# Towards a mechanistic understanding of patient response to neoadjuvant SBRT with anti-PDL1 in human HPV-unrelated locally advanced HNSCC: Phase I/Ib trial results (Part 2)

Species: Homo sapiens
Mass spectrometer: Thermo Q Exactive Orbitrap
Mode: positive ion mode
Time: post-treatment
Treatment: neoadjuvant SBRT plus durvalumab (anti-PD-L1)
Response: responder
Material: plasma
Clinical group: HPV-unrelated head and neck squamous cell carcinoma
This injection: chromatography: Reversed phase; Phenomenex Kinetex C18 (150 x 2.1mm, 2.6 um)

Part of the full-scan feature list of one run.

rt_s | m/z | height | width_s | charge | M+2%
218 | 188.978 | 2.2e3 | 9 | - | -
218 | 91.505 | 2.1e3 | 9 | - | -
218 | 136.087 | 1.8e4 | 4 | - | -
218 | 161.082 | 1.5e4 | 4 | - | -
218 | 84.057 | 8.7e3 | 3 | - | -
218 | 137.082 | 8.4e3 | 4 | - | -
218 | 148.087 | 7.9e3 | 4 | - | -
218 | 175.098 | 7.6e3 | 4 | - | -
218 | 134.071 | 6.6e3 | 4 | - | -
218 | 135.079 | 6.4e3 | 4 | - | -
218 | 154.097 | 5.0e3 | 4 | - | -
218 | 200.093 | 3.7e3 | 10 | - | -
218 | 102.068 | 3.3e3 | 7 | - | -
218 | 143.118 | 3.2e3 | 9 | - | -
218 | 202.109 | 2.8e3 | 4 | - | -
218 | 133.063 | 2.5e3 | 4 | - | -
218 | 539.163 | 2.3e3 | 4 | - | -
218 | 189.113 | 2.1e3 | 5 | - | -
218 | 151.074 | 1.8e3 | 5 | - | -
219 | 125.090 | 1.8e4 | 51 | - | -
219 | 228.007 | 9.0e3 | 8 | - | -
219 | 107.070 | 2.3e3 | 4 | - | -
219 | 214.180 | 2.0e3 | 5 | - | -
219 | 560.092 | 1.9e3 | 3 | - | -
219 | 184.112 | 1.7e3 | 8 | - | -
219 | 343.286 | 1.5e3 | 5 | - | -
219 | 745.556 | 1.5e3 | 3 | - | -
220 | 729.590 | 5.7e3 | 5 | - | -
220 | 783.069 | 2.7e3 | 3 | - | -
220 | 219.976 | 2.4e3 | 8 | - | -
220 | 751.545 | 2.4e3 | 4 | - | -
220 | 813.683 | 7.8e3 | 6 | - | -
220 | 538.162 | 6.6e3 | 7 | - | -
220 | 282.168 | 4.0e3 | 7 | - | -
220 | 786.657 | 3.4e3 | 9 | - | -
220 | 796.076 | 3.2e3 | 9 | - | -
220 | 810.536 | 2.9e3 | 4 | - | -
220 | 770.508 | 2.8e3 | 3 | - | -
220 | 757.621 | 2.7e3 | 6 | - | -
220 | 820.581 | 2.2e3 | 6 | - | -
220 | 151.123 | 2.0e3 | 18 | - | -
220 | 274.274 | 1.7e3 | 5 | - | -
220 | 767.543 | 1.7e3 | 3 | - | -
220 | 172.103 | 1.7e3 | 4 | - | -
220 | 814.625 | 1.6e3 | 5 | - | -
220 | 746.568 | 1.5e3 | 5 | - | -
221 | 81.045 | 1.5e5 | 2 | - | -
221 | 113.071 | 9.7e4 | 2 | 1 | -
221 | 140.082 | 9.0e4 | 2 | 1 | -
221 | 99.055 | 6.0e4 | 2 | - | -
221 | 163.098 | 3.4e4 | 4 | - | -
221 | 179.093 | 2.8e4 | 2 | - | -
221 | 98.071 | 2.7e4 | 2 | - | -
221 | 138.066 | 2.2e4 | 3 | - | -
221 | 71.060 | 2.2e4 | 2 | - | -
221 | 122.071 | 1.8e4 | 2 | - | -
221 | 72.068 | 1.6e4 | 3 | - | -
221 | 124.051 | 1.3e4 | 4 | - | -
221 | 120.056 | 1.2e4 | 4 | - | -
221 | 152.082 | 1.1e4 | 2 | - | -
221 | 110.071 | 9.6e3 | 3 | - | -
221 | 72.044 | 8.7e3 | 3 | - | -
221 | 96.056 | 7.7e3 | 3 | - | -
221 | 149.082 | 7.5e3 | 2 | - | -
221 | 160.074 | 6.2e3 | 4 | - | -
221 | 141.102 | 5.8e3 | 13 | - | -
221 | 100.039 | 5.4e3 | 3 | - | -
221 | 177.077 | 4.6e3 | 3 | - | -
221 | 218.103 | 4.5e3 | 4 | - | -
221 | 159.076 | 4.4e3 | 3 | - | -
221 | 76.039 | 4.3e3 | 4 | - | -
221 | 174.090 | 4.1e3 | 5 | - | -
221 | 130.095 | 4.1e3 | 9 | - | -
221 | 218.978 | 3.8e3 | 7 | - | -
221 | 155.118 | 3.5e3 | 5 | - | -
221 | 153.090 | 3.5e3 | 5 | - | -
221 | 782.060 | 3.3e3 | 3 | - | -
221 | 193.108 | 3.2e3 | 3 | - | -
221 | 121.063 | 3.2e3 | 4 | - | -
221 | 150.066 | 3.1e3 | 3 | - | -
221 | 126.066 | 2.3e3 | 3 | - | -
221 | 252.174 | 1.8e3 | 10 | - | -
221 | 408.368 | 1.5e3 | 5 | - | -
221 | 82.945 | 5.6e4 | 3 | - | -
221 | 109.076 | 4.3e3 | 3 | - | -
221 | 112.021 | 2.9e3 | 3 | - | -
222 | 823.543 | 2.2e3 | 4 | - | -
222 | 179.064 | 1.8e3 | 7 | - | -
223 | 88.112 | 7.4e4 | 4 | 1 | -
223 | 585.270 | 5.7e4 | 3 | 1 | -
223 | 629.234 | 1.9e4 | 2 | 1 | -
223 | 181.930 | 8.5e3 | 5 | - | -
223 | 256.820 | 5.3e3 | 3 | - | -
223 | 299.138 | 4.1e3 | 2 | - | -
223 | 174.128 | 4.0e3 | 4 | - | -
224 | 179.933 | 1.5e4 | 4 | - | -
224 | 198.862 | 1.4e4 | 4 | - | -
224 | 248.056 | 4.9e3 | 6 | - | -
224 | 254.823 | 4.2e3 | 3 | - | -
224 | 167.923 | 3.6e3 | 3 | - | -
224 | 200.859 | 3.5e3 | 4 | - | -
224 | 222.863 | 2.1e3 | 3 | - | -
224 | 651.215 | 2.1e3 | 2 | - | -
224 | 115.123 | 2.1e3 | 3 | - | -
224 | 144.113 | 2.0e3 | 2 | - | -
224 | 102.128 | 3.8e5 | 4 | 1 | -
224 | 80.948 | 3.6e5 | 4 | - | -
224 | 103.955 | 3.1e5 | 4 | 1 | 45
224 | 74.096 | 2.7e5 | 6 | 1 | -
224 | 89.068 | 1.6e5 | 6 | 1 | -
224 | 82.945 | 1.2e5 | 4 | - | -
224 | 121.974 | 9.7e4 | 5 | - | -
224 | 247.166 | 5.6e4 | 4 | 1 | -
224 | 107.967 | 4.3e4 | 3 | - | -
224 | 86.096 | 3.7e4 | 4 | - | -
224 | 148.935 | 3.7e4 | 3 | - | -
224 | 138.906 | 3.5e4 | 4 | - | -
224 | 123.971 | 3.2e4 | 5 | - | -
224 | 121.966 | 2.7e4 | 3 | - | -
224 | 206.894 | 2.6e4 | 3 | - | -
224 | 148.993 | 2.4e4 | 4 | - | -
224 | 140.904 | 2.1e4 | 4 | - | -
224 | 208.891 | 1.8e4 | 3 | - | -
224 | 196.865 | 1.6e4 | 3 | - | -
224 | 190.902 | 1.3e4 | 4 | - | -
224 | 118.123 | 1.3e4 | 4 | - | -
224 | 98.919 | 1.2e4 | 3 | - | -
224 | 130.159 | 1.2e4 | 3 | - | -
224 | 306.819 | 1.2e4 | 3 | - | -
224 | 150.932 | 1.1e4 | 3 | - | -
224 | 274.881 | 1.0e4 | 2 | - | -
224 | 111.092 | 9.5e3 | 5 | - | -
224 | 165.113 | 8.6e3 | 4 | - | -
224 | 116.143 | 7.7e3 | 3 | - | -
224 | 308.816 | 7.5e3 | 3 | - | -
224 | 163.001 | 7.5e3 | 6 | - | -
224 | 171.185 | 7.1e3 | 3 | - | -
224 | 116.082 | 7.0e3 | 3 | - | -
224 | 258.889 | 6.5e3 | 2 | - | -
224 | 342.868 | 6.5e3 | 2 | - | -
224 | 135.003 | 6.4e3 | 3 | - | -
224 | 278.824 | 5.8e3 | 3 | - | -
224 | 112.896 | 5.7e3 | 3 | - | -
224 | 264.852 | 5.6e3 | 2 | - | -
224 | 222.868 | 5.2e3 | 2 | - | -
224 | 122.924 | 5.1e3 | 3 | - | -
224 | 116.107 | 5.0e3 | 3 | - | -
224 | 90.091 | 4.9e3 | 4 | - | -
224 | 106.001 | 4.3e3 | 7 | - | -
224 | 138.103 | 4.2e3 | 6 | - | -
224 | 248.860 | 4.0e3 | 3 | - | -
224 | 132.987 | 3.8e3 | 3 | - | -
224 | 189.962 | 3.7e3 | 5 | - | -
224 | 142.901 | 3.4e3 | 3 | - | -
224 | 115.087 | 3.3e3 | 3 | - | -
224 | 137.107 | 3.3e3 | 5 | - | -
224 | 225.881 | 3.1e3 | 2 | - | -
224 | 112.112 | 2.6e3 | 3 | - | -
225 | 90.977 | 3.1e5 | 3 | 1 | -
225 | 226.951 | 1.2e5 | 3 | 1 | -
225 | 158.964 | 1.2e5 | 3 | - | -
225 | 69.045 | 1.0e5 | 3 | - | -
225 | 216.923 | 9.8e4 | 3 | - | -
225 | 132.003 | 9.5e4 | 4 | - | -
225 | 153.139 | 9.4e4 | 3 | 1 | -
225 | 150.128 | 5.9e4 | 3 | 1 | -
225 | 203.933 | 3.8e4 | 3 | - | -
225 | 96.922 | 3.7e4 | 4 | - | -
225 | 162.907 | 3.2e4 | 4 | - | -
225 | 218.919 | 3.2e4 | 3 | - | -
225 | 122.096 | 2.7e4 | 3 | - | -
225 | 194.154 | 2.0e4 | 2 | - | -
225 | 184.889 | 1.9e4 | 3 | - | -
225 | 88.076 | 1.8e4 | 6 | - | -
225 | 242.925 | 1.8e4 | 3 | - | -
225 | 136.112 | 1.8e4 | 3 | - | -
225 | 294.939 | 1.6e4 | 3 | - | -
225 | 185.115 | 1.5e4 | 7 | - | -
225 | 194.117 | 1.5e4 | 3 | - | -
225 | 231.928 | 1.5e4 | 4 | - | -
225 | 232.896 | 1.3e4 | 3 | - | -
225 | 165.925 | 1.1e4 | 4 | - | -
225 | 123.964 | 1.1e4 | 3 | - | -
225 | 88.068 | 1.1e4 | 6 | - | -
225 | 243.941 | 1.0e4 | 2 | - | -
225 | 176.143 | 9.5e3 | 3 | - | -
225 | 199.990 | 9.5e3 | 3 | - | -
225 | 258.980 | 9.3e3 | 4 | - | -
225 | 106.951 | 9.2e3 | 3 | - | -
225 | 262.180 | 8.8e3 | 3 | - | -
225 | 362.926 | 8.3e3 | 2 | - | -
225 | 316.848 | 8.3e3 | 3 | - | -
225 | 352.897 | 7.9e3 | 2 | - | -
225 | 137.096 | 7.9e3 | 3 | - | -
225 | 276.878 | 7.6e3 | 2 | - | -
225 | 174.938 | 7.6e3 | 2 | - | -
225 | 79.990 | 7.4e3 | 4 | - | -
225 | 220.865 | 7.3e3 | 4 | - | -
225 | 160.996 | 6.9e3 | 3 | - | -
225 | 173.078 | 6.8e3 | 13 | - | -
225 | 242.847 | 6.3e3 | 2 | - | -
225 | 252.876 | 6.1e3 | 2 | - | -
225 | 230.894 | 6.0e3 | 2 | - | -
225 | 123.941 | 5.4e3 | 3 | - | -
225 | 148.112 | 5.0e3 | 2 | - | -
225 | 204.933 | 5.0e3 | 3 | - | -
225 | 127.087 | 4.9e3 | 3 | - | -
225 | 182.154 | 4.9e3 | 2 | - | -
225 | 233.913 | 4.7e3 | 3 | - | -
225 | 178.881 | 4.4e3 | 2 | - | -
225 | 234.894 | 4.2e3 | 2 | - | -
225 | 163.907 | 3.7e3 | 4 | - | -
225 | 896.467 | 3.3e3 | 6 | - | -
225 | 178.159 | 3.2e3 | 3 | - | -
225 | 247.884 | 2.9e3 | 2 | - | -
225 | 753.556 | 2.2e3 | 10 | - | -
225 | 780.551 | 3.0e5 | 2 | 1 | -
225 | 304.300 | 1.1e5 | 2 | 1 | -
225 | 230.248 | 8.4e4 | 2 | 1 | -
225 | 140.068 | 6.7e4 | 2 | - | -
225 | 332.331 | 5.2e4 | 2 | 1 | -
225 | 258.279 | 4.7e4 | 2 | - | -
225 | 832.582 | 4.6e4 | 2 | 1 | -
225 | 725.556 | 3.5e4 | 2 | 1 | -
225 | 804.551 | 3.0e4 | 2 | 1 | -
225 | 236.998 | 2.9e4 | 6 | - | -
225 | 834.599 | 2.8e4 | 3 | - | -
225 | 284.331 | 2.8e4 | 2 | - | -
225 | 173.201 | 2.3e4 | 3 | - | -
225 | 256.300 | 2.1e4 | 2 | - | -
225 | 830.566 | 2.1e4 | 2 | 1 | -
225 | 848.537 | 2.0e4 | 2 | 1 | -
225 | 838.509 | 2.0e4 | 7 | 1 | 33
225 | 796.525 | 2.0e4 | 2 | 1 | -
225 | 754.535 | 1.7e4 | 2 | 1 | -
225 | 828.551 | 1.4e4 | 2 | - | -
225 | 281.165 | 1.4e4 | 13 | - | -
225 | 125.082 | 1.3e4 | 2 | - | -
225 | 547.356 | 1.2e4 | 2 | - | -
225 | 184.169 | 1.2e4 | 3 | - | -
225 | 94.065 | 1.2e4 | 2 | - | -
225 | 326.378 | 1.2e4 | 2 | - | -
225 | 254.248 | 1.1e4 | 3 | - | -
225 | 856.582 | 1.1e4 | 2 | 1 | -
225 | 274.273 | 1.1e4 | 2 | - | -
225 | 240.232 | 1.1e4 | 3 | - | -
225 | 769.558 | 1.0e4 | 2 | - | -
225 | 766.573 | 9.9e3 | 2 | 1 | -
225 | 866.539 | 9.2e3 | 4 | 1 | 41
225 | 128.143 | 9.0e3 | 2 | - | -
225 | 768.553 | 8.3e3 | 3 | - | -
225 | 833.649 | 7.9e3 | 2 | - | -
225 | 876.567 | 7.7e3 | 2 | 1 | -
225 | 850.550 | 7.6e3 | 2 | - | -
225 | 360.362 | 7.2e3 | 2 | - | -
225 | 106.039 | 7.2e3 | 5 | - | -
225 | 156.042 | 7.0e3 | 3 | - | -
225 | 864.524 | 6.9e3 | 2 | - | -
225 | 795.572 | 6.9e3 | 2 | - | -
225 | 865.528 | 6.6e3 | 4 | - | -
225 | 874.553 | 6.6e3 | 2 | - | -
225 | 226.216 | 6.5e3 | 3 | - | -
225 | 751.572 | 6.2e3 | 2 | - | -
225 | 250.178 | 5.9e3 | 4 | - | -
225 | 757.556 | 5.8e3 | 3 | - | -
225 | 792.584 | 5.8e3 | 2 | - | -
225 | 233.111 | 5.7e3 | 23 | - | -
225 | 354.285 | 5.6e3 | 4 | - | -
225 | 880.476 | 5.5e3 | 4 | - | -
225 | 818.602 | 4.8e3 | 4 | - | -
225 | 772.525 | 4.7e3 | 3 | - | -
225 | 790.534 | 4.5e3 | 2 | - | -
225 | 779.539 | 4.2e3 | 4 | - | -
225 | 793.555 | 4.2e3 | 11 | 2 | -
225 | 916.526 | 4.2e3 | 3 | - | -
225 | 788.556 | 3.8e3 | 3 | - | -
225 | 908.506 | 3.7e3 | 4 | - | -
225 | 614.340 | 3.4e3 | 2 | - | -
225 | 784.522 | 2.3e3 | 3 | - | -
226 | 145.170 | 9.1e4 | 2 | - | -
226 | 100.112 | 5.2e4 | 2 | - | -
226 | 518.321 | 2.8e4 | 2 | - | -
226 | 542.321 | 1.4e4 | 4 | - | -
226 | 249.915 | 1.2e4 | 2 | - | -
226 | 836.613 | 8.4e3 | 2 | - | -
227 | 192.062 | 7.6e4 | 2 | - | -
227 | 114.558 | 1.7e5 | 3 | - | -
227 | 151.035 | 4.5e5 | 4 | - | -
227 | 164.067 | 4.1e5 | 3 | - | -
227 | 204.020 | 3.6e5 | 2 | - | -
227 | 208.039 | 3.4e5 | 5 | - | -
227 | 95.044 | 3.2e5 | 5 | - | -
227 | 94.545 | 3.0e5 | 4 | - | -
227 | 223.014 | 2.4e5 | 3 | - | -
227 | 338.907 | 2.0e5 | 4 | - | -
227 | 123.049 | 1.3e5 | 5 | - | -
227 | 399.264 | 9.5e4 | 2 | - | -
227 | 90.006 | 8.7e4 | 1 | - | -
227 | 344.903 | 7.9e4 | 2 | - | -
227 | 138.541 | 6.5e4 | 2 | - | -
228 | 203.021 | 5.1e5 | 3 | - | -
228 | 522.355 | 4.8e5 | 3 | 1 | -
228 | 137.998 | 4.7e5 | 3 | - | -
228 | 520.339 | 4.7e5 | 4 | 1 | -
228 | 191.982 | 3.6e5 | 3 | - | -
228 | 297.146 | 3.4e5 | 3 | - | -
228 | 193.977 | 3.3e5 | 6 | - | -
228 | 336.909 | 3.2e5 | 2 | - | -
228 | 115.517 | 3.2e5 | 3 | - | -
228 | 113.518 | 2.9e5 | 2 | - | -
228 | 95.003 | 2.9e5 | 5 | - | -
228 | 180.044 | 2.9e5 | 4 | - | -
228 | 354.932 | 2.8e5 | 5 | - | -
228 | 330.876 | 2.6e5 | 4 | - | -
228 | 732.554 | 2.6e5 | 4 | 1 | -
228 | 341.923 | 2.6e5 | 3 | - | -
228 | 104.955 | 2.4e5 | 4 | - | -
228 | 340.905 | 2.4e5 | 3 | - | -
228 | 339.908 | 2.4e5 | 4 | - | -
228 | 328.879 | 2.3e5 | 4 | - | -
228 | 104.030 | 2.3e5 | 2 | - | -
228 | 317.659 | 2.2e5 | 3 | - | -
228 | 73.532 | 2.1e5 | 2 | - | -
228 | 106.952 | 1.8e5 | 2 | - | -
228 | 343.924 | 1.7e5 | 5 | - | -
228 | 701.559 | 1.7e5 | 4 | - | -
228 | 288.633 | 1.6e5 | 4 | - | -
228 | 811.603 | 1.6e5 | 5 | - | -
228 | 122.964 | 1.6e5 | 4 | - | -
228 | 315.929 | 1.6e5 | 5 | - | -
228 | 320.848 | 1.5e5 | 3 | - | -
228 | 482.324 | 1.4e5 | 4 | - | -
228 | 346.900 | 1.3e5 | 1 | - | -
228 | 331.876 | 1.3e5 | 4 | - | -
228 | 214.982 | 1.2e5 | 2 | - | -
228 | 546.354 | 1.1e5 | 1 | - | -
228 | 137.964 | 1.0e5 | 4 | - | -
228 | 141.921 | 1.4e5 | 3 | - | -
228 | 288.641 | 2.1e5 | 3 | - | -
228 | 130.958 | 2.0e5 | 3 | - | -
228 | 114.516 | 1.6e5 | 5 | - | -
228 | 151.996 | 1.5e5 | 5 | - | -
228 | 72.990 | 1.3e5 | 4 | - | -
228 | 184.010 | 1.2e5 | 8 | - | -
229 | 149.953 | 5.2e5 | 5 | - | -
229 | 784.584 | 5.2e5 | 4 | 1 | -
229 | 192.022 | 4.8e5 | 18 | - | -
229 | 69.993 | 4.7e5 | 2 | - | -
229 | 400.764 | 4.6e5 | 4 | - | -
229 | 225.972 | 4.5e5 | 4 | - | -
229 | 212.986 | 4.5e5 | 6 | - | -
229 | 97.991 | 4.4e5 | 3 | - | -
229 | 211.010 | 4.0e5 | 4 | - | -
229 | 224.987 | 3.9e5 | 5 | - | -
229 | 116.517 | 3.2e5 | 4 | - | -
229 | 104.008 | 3.0e5 | 3 | - | -
229 | 151.950 | 3.0e5 | 5 | - | -
229 | 103.011 | 2.9e5 | 3 | - | -
229 | 525.374 | 2.9e5 | 4 | - | -
229 | 311.661 | 2.9e5 | 5 | - | -
229 | 810.600 | 2.8e5 | 4 | - | -
229 | 121.958 | 2.8e5 | 5 | - | -
229 | 287.633 | 2.6e5 | 2 | - | -
229 | 221.994 | 2.6e5 | 5 | - | -
229 | 326.880 | 2.5e5 | 4 | - | -
229 | 146.989 | 2.5e5 | 3 | - | -
229 | 184.018 | 2.5e5 | 6 | - | -
229 | 311.162 | 2.5e5 | 2 | - | -
229 | 297.645 | 2.2e5 | 3 | - | -
229 | 161.995 | 2.0e5 | 4 | - | -
229 | 478.329 | 1.8e5 | 4 | - | -
229 | 179.991 | 1.5e5 | 5 | - | -
229 | 329.879 | 1.4e5 | 5 | - | -
229 | 134.032 | 1.4e5 | 6 | - | -
229 | 117.015 | 1.3e5 | 3 | - | -
229 | 332.874 | 1.3e5 | 3 | - | -
229 | 188.978 | 4.8e5 | 5 | - | -
229 | 401.263 | 4.6e5 | 3 | 2 | -
229 | 99.959 | 4.6e5 | 8 | - | -
229 | 237.020 | 4.6e5 | 16 | - | -
229 | 310.162 | 4.0e5 | 4 | - | -
229 | 133.993 | 3.7e5 | 5 | - | -
229 | 100.956 | 3.6e5 | 5 | - | -
229 | 408.247 | 3.6e5 | 4 | 2 | -
229 | 782.569 | 3.3e5 | 3 | 1 | -
229 | 787.603 | 3.2e5 | 4 | 1 | -
229 | 420.763 | 3.1e5 | 4 | - | -
229 | 167.986 | 3.1e5 | 5 | - | -
229 | 86.559 | 2.4e5 | 4 | - | -
229 | 125.972 | 2.4e5 | 5 | - | -
229 | 343.285 | 2.3e5 | 3 | - | -
229 | 333.913 | 2.3e5 | 4 | - | -
229 | 166.999 | 2.2e5 | 4 | - | -
229 | 153.948 | 2.2e5 | 4 | - | -
229 | 323.884 | 2.2e5 | 5 | - | -
229 | 422.263 | 2.1e5 | 3 | - | -
229 | 808.583 | 2.0e5 | 4 | 1 | -
229 | 418.747 | 1.9e5 | 3 | - | -
229 | 230.005 | 1.8e5 | 5 | - | -
229 | 123.955 | 1.7e5 | 5 | - | -
